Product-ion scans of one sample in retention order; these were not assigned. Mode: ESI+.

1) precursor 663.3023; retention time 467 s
87.0445, 4
89.0602, 17
91.0578, 5
103.0757, 78
133.0859, 9
147.0470, 6
147.1015, 19
221.0841, 5
239.0947, 30
281.0503, 7
283.0293, 6
299.0613, 100
300.0620, 30
301.0591, 11

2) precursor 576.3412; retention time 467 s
89.0601, 5
103.0757, 100
104.0790, 5
115.0755, 3
147.0471, 4
147.1014, 27
159.1014, 4
181.0709, 7
207.0865, 14
239.0946, 18
240.0953, 4
251.1126, 10
263.1120, 3
576.3403, 6

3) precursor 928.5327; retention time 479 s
87.0445, 2
89.0602, 3
103.0757, 100
104.0790, 5
147.0471, 4
147.1015, 29
148.1048, 2
155.0702, 2
181.0709, 7
191.0730, 2
207.0865, 10
225.0426, 7
251.1126, 7

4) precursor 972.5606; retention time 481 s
89.0601, 5
91.0579, 4
103.0757, 100
104.0802, 4
133.0858, 3
147.0470, 5
147.1014, 26
155.0701, 3
181.0709, 5
207.0864, 6
225.0426, 11
251.1124, 4
311.0975, 7
972.5605, 3

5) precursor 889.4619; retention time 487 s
87.0445, 2
89.0602, 8
91.0580, 2
95.0173, 3
103.0757, 49
104.0790, 3
133.0859, 3
147.0470, 3
147.1015, 10
155.0702, 5
212.0476, 2
225.0427, 3
344.9823, 2
889.4603, 100

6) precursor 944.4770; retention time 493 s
89.0602, 8
91.0578, 13
95.0163, 5
103.0757, 100
107.0526, 10
147.0470, 6
147.1014, 21
200.2371, 7
270.3151, 26
271.3186, 7
285.0101, 6
359.0277, 9
371.0643, 48
372.0651, 17

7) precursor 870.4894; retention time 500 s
87.0445, 5
89.0602, 12
91.0578, 6
103.0757, 100
104.0789, 5
115.0755, 5
117.0911, 5
133.0859, 7
147.0471, 9
147.1014, 28
191.0732, 4
225.0426, 33
226.0431, 6
870.4904, 7

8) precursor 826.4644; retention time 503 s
87.0445, 4
89.0602, 10
91.0578, 6
103.0757, 100
104.0789, 5
115.0755, 4
133.0859, 6
147.0471, 9
147.1014, 28
225.0426, 34
226.0430, 6
227.0222, 5
237.0787, 5
826.4641, 8

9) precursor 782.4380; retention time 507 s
89.0601, 8
91.0578, 5
103.0757, 100
104.0789, 5
115.0756, 4
133.0858, 5
147.0471, 10
147.1014, 25
191.0733, 4
225.0426, 33
226.0428, 6
227.0219, 5
237.0787, 6
782.4377, 8

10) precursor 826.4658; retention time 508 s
87.0445, 4
89.0601, 11
91.0578, 9
103.0757, 100
104.0790, 5
133.0859, 7
147.0470, 9
147.1014, 28
191.0733, 4
225.0426, 31
226.0432, 6
227.0220, 4
237.0789, 5
826.4641, 7

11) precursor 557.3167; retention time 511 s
89.0601, 9
91.0578, 4
95.0163, 11
103.0757, 100
104.0790, 5
133.0858, 4
147.0471, 15
147.1014, 14
167.0555, 4
181.0736, 5
191.0731, 4
207.0865, 4
299.0614, 19
300.0623, 4

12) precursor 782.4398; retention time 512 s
89.0601, 10
91.0578, 9
103.0756, 100
104.0789, 5
115.0755, 4
133.0858, 5
147.0470, 10
147.1014, 26
191.0734, 4
225.0426, 27
226.0428, 4
227.0218, 4
237.0786, 5
782.4365, 6

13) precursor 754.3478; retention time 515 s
89.0601, 8
91.0578, 45
103.0756, 51
147.1013, 15
268.9777, 7
285.0092, 41
286.0094, 10
303.0197, 8
309.2783, 6
355.0694, 100
356.0699, 37
357.0674, 13
373.0798, 17
374.0804, 6

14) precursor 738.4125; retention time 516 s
89.0602, 7
91.0578, 9
95.0163, 4
103.0757, 100
104.0790, 5
133.0859, 4
147.0470, 11
147.1014, 25
191.0732, 4
225.0426, 27
226.0428, 5
227.0220, 4
237.0788, 6
738.4113, 6

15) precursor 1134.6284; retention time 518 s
87.0445, 3
89.0601, 4
103.0757, 100
104.0790, 5
115.0755, 3
147.0471, 6
147.1014, 30
167.0554, 3
181.0708, 5
207.0864, 6
225.0426, 4
237.0789, 6
251.1126, 4
299.0612, 11

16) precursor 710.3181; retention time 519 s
89.0602, 9
91.0578, 51
103.0757, 57
147.1014, 17
268.9773, 7
285.0092, 50
286.0096, 12
303.0197, 9
309.2782, 34
310.2817, 7
355.0694, 100
356.0699, 40
357.0675, 12
373.0799, 17

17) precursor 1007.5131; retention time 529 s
87.0453, 1
89.0601, 2
91.0587, 1
95.0164, 1
103.0757, 27
104.0791, 2
117.0924, 1
133.0859, 1
147.0471, 2
147.1014, 7
155.0721, 1
225.0462, 1
299.0666, 1
1007.5059, 100

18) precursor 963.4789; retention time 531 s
87.0445, 1
89.0602, 3
91.0580, 1
95.0163, 2
103.0757, 29
104.0789, 1
117.0911, 1
133.0861, 2
147.0466, 2
147.1014, 6
225.0428, 2
299.0614, 1
344.9783, 1
963.4797, 100

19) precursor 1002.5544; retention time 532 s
89.0602, 4
95.0163, 3
103.0757, 100
104.0790, 5
147.0472, 4
147.1015, 24
167.0553, 3
181.0710, 4
207.0865, 3
225.0427, 4
237.0790, 4
299.0615, 13
300.0620, 3
385.1168, 3

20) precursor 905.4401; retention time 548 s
87.0446, 1
89.0602, 4
91.0580, 1
95.0163, 2
103.0757, 30
104.0791, 2
117.0915, 1
133.0860, 2
147.0471, 2
147.1015, 7
167.0553, 1
225.0432, 1
299.0627, 1
905.4395, 100

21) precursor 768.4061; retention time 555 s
89.0602, 4
103.0757, 100
104.0789, 5
147.0471, 8
147.1014, 27
167.0553, 14
191.0732, 3
207.0866, 3
225.0426, 5
237.0787, 7
299.0612, 15
300.0617, 4
311.0970, 5
768.4036, 4

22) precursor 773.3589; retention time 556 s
87.0444, 1
89.0601, 3
91.0578, 1
95.0162, 3
103.0756, 28
104.0789, 2
133.0858, 1
145.0679, 1
147.0470, 3
147.1013, 7
189.0940, 1
225.0430, 1
299.0608, 1
773.3599, 100

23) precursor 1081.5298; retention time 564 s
87.0454, 1
89.0602, 3
91.0587, 1
95.0173, 2
103.0757, 32
104.0791, 2
133.0859, 1
147.0473, 2
147.1015, 7
225.0430, 1
255.2318, 6
309.2784, 4
447.3565, 1
1081.5245, 100

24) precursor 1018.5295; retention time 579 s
87.0446, 5
89.0602, 12
91.0578, 7
95.0163, 5
103.0757, 100
104.0790, 4
117.0912, 5
133.0876, 5
147.0471, 7
147.1014, 25
167.0554, 9
225.0427, 4
239.0948, 17
299.0614, 9

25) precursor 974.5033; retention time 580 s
87.0445, 5
89.0602, 9
91.0578, 6
103.0757, 100
104.0790, 5
117.0911, 4
133.0859, 6
147.0471, 8
147.1014, 27
167.0553, 8
191.0733, 4
239.0947, 17
299.0614, 10
974.4990, 4

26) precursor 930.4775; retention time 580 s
87.0445, 4
89.0601, 8
91.0578, 6
95.0163, 4
103.0757, 100
104.0789, 5
115.0756, 4
133.0859, 5
147.0471, 9
147.1014, 24
167.0554, 8
225.0427, 4
239.0947, 16
299.0612, 10

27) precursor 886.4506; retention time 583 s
89.0602, 6
91.0578, 5
103.0757, 100
104.0790, 4
133.0859, 4
147.0471, 10
147.1015, 24
167.0554, 7
191.0732, 4
225.0426, 4
237.0792, 5
239.0947, 15
299.0612, 9
886.4479, 4

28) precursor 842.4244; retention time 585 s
89.0602, 5
91.0578, 5
95.0163, 4
103.0757, 100
104.0790, 5
147.0471, 8
147.1014, 26
159.1014, 3
167.0553, 6
191.0733, 3
225.0428, 4
237.0788, 5
239.0947, 12
299.0614, 10

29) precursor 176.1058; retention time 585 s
82.0531, 32
93.0452, 8
94.0530, 13
95.0608, 22
108.0685, 8
120.0557, 6
122.0714, 7
134.0713, 51
135.0791, 100
136.0742, 8
136.0860, 14
153.0895, 9
161.0820, 8
176.1058, 66

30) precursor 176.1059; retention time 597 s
82.0531, 32
93.0452, 9
94.0530, 15
95.0608, 23
108.0685, 9
122.0714, 7
134.0713, 54
135.0791, 100
136.0742, 7
136.0860, 14
137.0821, 6
153.0896, 7
161.0820, 9
176.1058, 62

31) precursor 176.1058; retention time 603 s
82.0531, 34
93.0452, 9
94.0530, 15
95.0608, 24
108.0685, 9
120.0557, 7
122.0714, 6
134.0713, 56
135.0791, 100
136.0741, 7
136.0858, 13
153.0895, 8
161.0820, 9
176.1057, 66

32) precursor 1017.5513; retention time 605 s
87.0454, 4
89.0601, 11
91.0578, 6
95.0164, 6
103.0757, 100
104.0790, 6
133.0876, 5
147.0471, 5
147.1014, 23
167.0555, 3
225.0462, 6
237.0791, 2
299.0615, 5
359.0277, 3

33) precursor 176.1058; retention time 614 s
82.0531, 32
93.0452, 9
94.0530, 15
95.0608, 26
108.0685, 9
120.0558, 8
122.0714, 8
134.0713, 56
135.0669, 13
135.0791, 100
136.0743, 11
136.0863, 16
161.0820, 10
176.1057, 61

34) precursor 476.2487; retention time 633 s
90.9779, 4
111.0451, 4
129.0561, 4
155.0701, 62
173.0829, 15
200.2372, 100
201.2404, 25
217.0907, 4
217.1103, 15
350.2372, 3
389.1873, 11
433.1527, 4
433.2061, 63
434.2179, 17

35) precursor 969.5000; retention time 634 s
87.0453, 3
89.0602, 10
91.0578, 5
95.0163, 6
103.0757, 100
104.0801, 6
117.0923, 2
133.0876, 6
147.0471, 6
147.1014, 21
167.0555, 3
225.0428, 5
299.0618, 5
447.3555, 2

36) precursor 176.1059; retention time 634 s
82.0531, 30
93.0451, 9
94.0530, 15
95.0608, 21
108.0684, 8
120.0558, 6
122.0714, 6
134.0712, 56
135.0790, 100
136.0742, 8
136.0857, 13
153.0894, 7
161.0820, 9
176.1057, 58

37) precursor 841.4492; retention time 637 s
87.0454, 4
89.0602, 11
91.0579, 6
95.0173, 6
103.0757, 100
104.0802, 5
133.0859, 6
147.0472, 8
147.1014, 20
167.0576, 3
225.0428, 6
227.0222, 3
299.0619, 5
359.0355, 3

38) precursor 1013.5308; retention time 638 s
87.0454, 4
89.0611, 10
91.0587, 5
95.0162, 7
103.0756, 100
104.0801, 6
133.0875, 6
147.0471, 6
147.1015, 21
167.0574, 3
177.1145, 2
195.0534, 3
225.0427, 5
299.0614, 4

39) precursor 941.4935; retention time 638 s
87.0445, 5
89.0602, 10
91.0588, 3
95.0163, 7
103.0757, 100
104.0802, 4
133.0863, 6
147.0472, 4
147.1014, 19
167.0572, 3
225.0427, 5
299.0670, 4
309.2782, 46
310.2872, 3

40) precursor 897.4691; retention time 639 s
87.0454, 4
89.0602, 10
91.0581, 5
95.0165, 6
103.0757, 100
104.0802, 6
117.0926, 3
133.0877, 6
147.0491, 7
147.1014, 23
195.0527, 3
225.0421, 4
299.0613, 4
309.2782, 23

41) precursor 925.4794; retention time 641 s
87.0446, 5
89.0602, 9
91.0578, 7
95.0173, 7
103.0757, 100
104.0790, 7
117.0913, 3
133.0858, 6
147.0471, 6
147.1014, 20
167.0573, 3
195.0533, 3
225.0429, 8
299.0616, 6

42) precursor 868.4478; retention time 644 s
87.0454, 4
89.0601, 11
91.0587, 4
95.0163, 6
103.0756, 100
104.0802, 6
133.0857, 5
147.0470, 7
147.1013, 18
167.0579, 4
195.0531, 3
225.0460, 4
299.0656, 4
363.2050, 3

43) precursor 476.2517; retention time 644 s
90.9780, 3
111.0455, 7
130.1603, 3
155.0701, 49
173.0807, 15
200.2370, 100
201.2405, 23
217.1106, 12
389.1860, 7
433.2067, 45
434.2095, 14

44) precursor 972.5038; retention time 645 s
89.0601, 7
91.0585, 3
95.0172, 5
103.0757, 100
104.0800, 6
117.0927, 4
133.0874, 5
147.0489, 6
147.1015, 19
299.0647, 3
407.2290, 3

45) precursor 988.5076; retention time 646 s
89.0611, 7
91.0589, 5
95.0173, 5
103.0757, 100
104.0798, 5
133.0873, 2
145.0691, 2
147.0489, 6
147.1015, 21
225.0464, 6
299.0655, 5
363.2011, 2
407.2314, 2
988.5170, 2

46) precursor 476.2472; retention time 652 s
90.9772, 12
111.0452, 5
155.0701, 23
156.0750, 2
173.0827, 3
200.2371, 100
201.2407, 24
217.1093, 2
389.1866, 2
433.2149, 8
434.2152, 3

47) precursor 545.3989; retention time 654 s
116.1447, 2
200.2117, 3
200.2371, 100
201.2404, 15
270.2885, 2
270.3150, 39
271.3181, 8

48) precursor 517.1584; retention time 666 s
84.0041, 5
84.9610, 9
163.0289, 9
251.0795, 56
259.0757, 6
273.0681, 24
291.0783, 8
338.8449, 7
361.1204, 22
367.7878, 6
423.6507, 6
447.3447, 6
503.7345, 7
517.1588, 100

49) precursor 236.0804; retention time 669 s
84.9601, 10
111.0456, 8
155.0701, 40
163.0278, 17
169.9327, 11
183.9147, 19
193.0968, 10
201.9227, 31
203.9382, 22
213.9223, 100
214.0852, 14
219.9327, 15
231.9329, 18
236.0803, 47

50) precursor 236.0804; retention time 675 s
113.9651, 6
155.0701, 20
163.0278, 10
169.9330, 13
173.0809, 9
183.9120, 16
201.9225, 27
203.9382, 24
213.9223, 100
214.0855, 9
214.9265, 7
219.9329, 16
231.9332, 20
236.0802, 26

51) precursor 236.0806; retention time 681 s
111.0455, 5
155.0701, 16
163.0278, 7
169.9330, 10
173.0832, 5
183.9119, 16
201.9225, 26
203.9382, 24
213.9225, 100
214.0889, 5
214.9265, 7
219.9330, 12
231.9368, 17
236.0803, 19

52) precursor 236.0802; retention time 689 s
155.0703, 12
163.0278, 6
169.9327, 11
173.0808, 6
183.9120, 18
185.9285, 5
201.9226, 26
203.9382, 21
213.9225, 100
214.0887, 5
214.9266, 7
219.9331, 13
231.9332, 18
236.0802, 18

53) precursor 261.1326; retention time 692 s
83.0502, 10
84.9608, 5
111.0456, 17
129.0563, 12
149.0238, 18
155.0701, 100
156.0757, 11
173.0810, 24
217.1096, 5
224.9012, 6
226.8972, 11
237.9081, 38
255.9225, 11
261.1320, 52

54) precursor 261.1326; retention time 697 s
83.0505, 15
84.9609, 12
89.0608, 6
102.9713, 7
111.0454, 15
129.0556, 10
149.0231, 27
155.0701, 100
156.0753, 12
173.0831, 28
217.1103, 12
237.9080, 34
255.9223, 14
261.1320, 68

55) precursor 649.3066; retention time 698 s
111.0448, 8
155.0702, 100
156.0747, 9
173.0836, 29
177.1475, 7
217.1104, 30
228.9136, 5
400.9381, 6

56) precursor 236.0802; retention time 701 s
155.0701, 15
163.0279, 6
169.9329, 10
173.0830, 4
183.9147, 17
185.9302, 4
201.9225, 28
203.9385, 24
213.9224, 100
214.0882, 4
214.9267, 8
219.9331, 14
231.9332, 18
236.0804, 12

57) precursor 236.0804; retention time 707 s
155.0703, 15
163.0277, 7
169.9352, 10
173.0831, 4
183.9120, 18
185.9276, 6
201.9224, 31
203.9383, 23
213.9225, 100
214.0888, 4
214.9264, 8
219.9328, 11
231.9330, 18
236.0803, 22

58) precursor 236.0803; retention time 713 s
155.0703, 16
163.0276, 8
169.9328, 11
173.0809, 7
183.9120, 19
185.9277, 6
201.9225, 32
203.9383, 24
213.9224, 100
214.0886, 5
214.9231, 7
219.9332, 14
231.9330, 20
236.0800, 24

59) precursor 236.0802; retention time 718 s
111.0455, 4
155.0701, 17
163.0275, 8
169.9329, 11
173.0809, 6
183.9120, 18
185.9304, 5
201.9225, 25
203.9381, 21
213.9224, 100
214.9224, 8
219.9330, 13
231.9330, 17
236.0802, 23

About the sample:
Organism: Homo sapiens
Instrument: Q Exactive
Preparation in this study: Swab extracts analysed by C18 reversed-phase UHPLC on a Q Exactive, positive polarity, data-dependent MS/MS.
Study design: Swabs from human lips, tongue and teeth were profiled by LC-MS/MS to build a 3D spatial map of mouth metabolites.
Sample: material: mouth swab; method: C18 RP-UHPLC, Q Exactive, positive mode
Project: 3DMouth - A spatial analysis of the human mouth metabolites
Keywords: Human, Swab, Mouth, Teeth
